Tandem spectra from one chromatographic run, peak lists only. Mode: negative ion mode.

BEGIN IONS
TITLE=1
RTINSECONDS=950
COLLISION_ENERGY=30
99.9248 39
100.9340 100
130.9418 53
134.8931 32
255.2347 18
283.2679 25
714.5074 17
716.5261 20
857.5167 32
858.4925 21
END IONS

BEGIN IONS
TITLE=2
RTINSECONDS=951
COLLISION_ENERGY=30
99.9261 32
100.9331 100
130.9432 66
134.8951 25
255.2294 22
283.2647 25
714.5105 25
716.5265 27
857.5184 39
858.5275 19
END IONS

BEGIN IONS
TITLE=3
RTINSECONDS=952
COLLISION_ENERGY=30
99.9256 39
100.9350 100
130.9440 65
134.8978 26
253.2201 19
283.2637 29
714.5121 33
716.5431 19
807.5054 29
857.5052 31
END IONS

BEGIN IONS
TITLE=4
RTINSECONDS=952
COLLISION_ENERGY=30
99.9264 42
100.9333 100
130.9447 60
134.8934 26
255.2323 22
283.2655 20
714.5067 25
716.5273 21
807.5019 33
857.5296 19
END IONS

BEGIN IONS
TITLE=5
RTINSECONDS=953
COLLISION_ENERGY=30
99.9272 34
100.9336 100
130.9444 64
134.8948 20
255.2330 16
283.2639 26
311.2930 19
714.5053 32
807.5098 34
808.4995 18
END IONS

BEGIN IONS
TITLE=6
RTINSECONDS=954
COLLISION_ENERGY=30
99.9274 37
100.9350 100
130.9425 52
134.8931 30
283.2639 23
311.2903 23
714.5084 34
715.5173 21
716.5231 19
807.4927 17
END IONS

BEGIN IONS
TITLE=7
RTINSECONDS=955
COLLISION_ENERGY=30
99.9283 45
100.9337 100
130.9440 65
134.8954 32
255.2341 21
283.2650 20
311.2969 30
714.5080 39
716.5269 20
833.5258 34
END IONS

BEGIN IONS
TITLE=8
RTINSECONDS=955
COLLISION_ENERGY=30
99.9260 43
100.9341 100
130.9429 72
134.8957 25
255.2351 20
283.2627 30
311.2975 21
714.5056 39
833.5156 65
834.5266 26
END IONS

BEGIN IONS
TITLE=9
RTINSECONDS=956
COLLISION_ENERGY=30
99.9275 43
100.9338 100
130.9433 83
134.8943 30
283.2651 23
311.2953 24
714.5066 39
742.5408 19
833.5149 92
834.5217 43
END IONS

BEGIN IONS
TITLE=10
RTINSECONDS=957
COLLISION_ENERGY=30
99.9249 35
100.9351 100
130.9439 77
134.8920 24
255.2318 17
283.2628 19
714.5148 37
742.5382 17
833.5228 88
834.5138 41
END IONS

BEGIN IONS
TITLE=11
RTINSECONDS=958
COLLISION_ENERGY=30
99.9253 39
100.9338 100
130.9434 49
134.8944 24
279.2351 17
714.5085 40
715.5211 20
742.5379 21
833.5083 69
834.5260 29
END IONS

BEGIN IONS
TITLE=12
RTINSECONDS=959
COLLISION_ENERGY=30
99.9243 37
100.9337 100
130.9441 75
255.2289 26
279.2347 22
283.2662 24
714.5054 41
742.5277 25
833.5118 56
834.5204 27
END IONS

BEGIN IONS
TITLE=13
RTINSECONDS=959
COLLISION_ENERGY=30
99.9256 37
100.9347 100
101.9358 21
130.9441 64
134.8946 26
255.2341 18
283.2642 25
714.5096 36
742.5387 29
833.5118 30
END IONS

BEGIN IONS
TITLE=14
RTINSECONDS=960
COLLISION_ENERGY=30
99.9256 40
100.9326 100
130.9440 80
134.8937 34
279.2357 23
283.2651 28
714.5072 41
715.5183 25
742.5375 29
833.5147 25
END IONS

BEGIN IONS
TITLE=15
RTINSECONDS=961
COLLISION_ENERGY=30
99.9276 32
100.9338 100
130.9438 62
134.8943 24
255.2310 22
283.2632 31
714.5070 39
742.5424 32
859.5428 36
860.5424 21
END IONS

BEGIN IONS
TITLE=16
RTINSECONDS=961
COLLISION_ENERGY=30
99.9266 39
100.9343 100
130.9438 62
134.8948 32
255.2292 26
283.2673 29
714.5040 33
742.5380 29
859.5428 58
860.5478 33
END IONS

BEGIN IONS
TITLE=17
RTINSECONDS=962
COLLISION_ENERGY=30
99.9260 44
100.9343 100
130.9440 67
134.8944 26
255.2340 22
283.2637 22
714.5270 32
742.5417 28
859.5326 51
860.5354 34
END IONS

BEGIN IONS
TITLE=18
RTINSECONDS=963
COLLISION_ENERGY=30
99.9273 38
100.9342 100
130.9433 63
134.8953 24
279.2351 20
283.2658 26
714.5079 24
742.5421 35
859.5325 45
860.5281 16
END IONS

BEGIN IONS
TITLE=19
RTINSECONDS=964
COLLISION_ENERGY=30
99.9262 37
100.9332 100
130.9438 83
134.8931 26
255.2341 25
279.2362 26
714.5160 25
742.5488 37
743.5420 23
859.5405 40
END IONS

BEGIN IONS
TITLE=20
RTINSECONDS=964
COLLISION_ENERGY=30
99.9251 33
100.9332 100
130.9440 62
134.8938 16
255.2344 21
283.2599 19
714.5038 15
742.5287 31
743.5485 17
784.5049 15
END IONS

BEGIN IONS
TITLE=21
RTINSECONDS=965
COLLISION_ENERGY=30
99.9257 35
100.9356 100
101.9316 18
130.9429 72
134.8951 26
255.2352 22
283.2661 25
742.5385 42
743.5509 18
784.5132 16
END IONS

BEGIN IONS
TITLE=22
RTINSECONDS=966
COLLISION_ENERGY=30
99.9269 35
100.9341 100
130.9433 66
134.8934 26
200.8598 13
255.2346 17
283.2659 19
714.5109 19
742.5497 27
743.5504 12
END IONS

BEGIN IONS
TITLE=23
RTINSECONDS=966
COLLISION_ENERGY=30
99.9269 34
100.9332 100
130.9458 75
134.8925 22
255.2332 16
279.2331 15
283.2644 22
714.5212 14
742.5359 29
743.5428 16
END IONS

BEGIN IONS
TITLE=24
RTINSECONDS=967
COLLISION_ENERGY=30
99.9288 30
100.9339 100
101.9336 13
130.9434 60
134.8950 21
255.2345 17
279.2308 13
283.2630 21
742.5436 23
743.5502 12
END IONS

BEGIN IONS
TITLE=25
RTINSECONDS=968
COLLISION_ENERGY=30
99.9276 41
100.9334 100
101.9349 13
130.9424 62
134.8962 22
255.2361 19
279.2302 13
283.2646 24
742.5266 27
743.5469 15
END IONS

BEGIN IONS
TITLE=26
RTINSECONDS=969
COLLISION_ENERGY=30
99.9272 37
100.9335 100
101.9358 17
130.9439 62
134.8966 20
255.2373 18
283.2647 24
740.5475 13
742.5469 30
743.5757 14
END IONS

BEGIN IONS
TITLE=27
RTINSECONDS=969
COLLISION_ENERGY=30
99.9257 34
100.9334 100
130.9447 75
134.8975 18
200.8557 14
255.2328 14
279.2322 10
283.2599 19
740.5197 15
742.5427 23
END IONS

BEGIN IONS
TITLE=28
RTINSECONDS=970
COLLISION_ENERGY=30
99.9278 41
100.9347 100
130.9436 63
134.8948 25
255.2361 17
283.2596 25
740.5309 19
741.5332 16
742.5269 24
743.5629 15
END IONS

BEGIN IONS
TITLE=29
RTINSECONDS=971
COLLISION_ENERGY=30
99.9277 31
100.9338 100
101.9342 18
130.9445 72
134.8960 22
255.2391 16
279.2323 15
283.2658 23
740.5284 21
742.5424 23
END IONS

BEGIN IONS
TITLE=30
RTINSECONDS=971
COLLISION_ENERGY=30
99.9266 50
100.9333 100
101.9352 16
130.9460 60
134.8947 21
255.2363 16
279.2366 15
283.2702 25
740.5097 25
742.5425 24
END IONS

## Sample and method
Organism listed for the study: Drosophila melanogaster
MS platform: Waters Xevo QTofMS
Sample: sex: male; genotype: lipt2-/; organism: Drosophila melanogaster; age: 7 days; straine: w1118
Dataset: Metabolomic analysis of lipt2 mutants in drosophila melanogaster
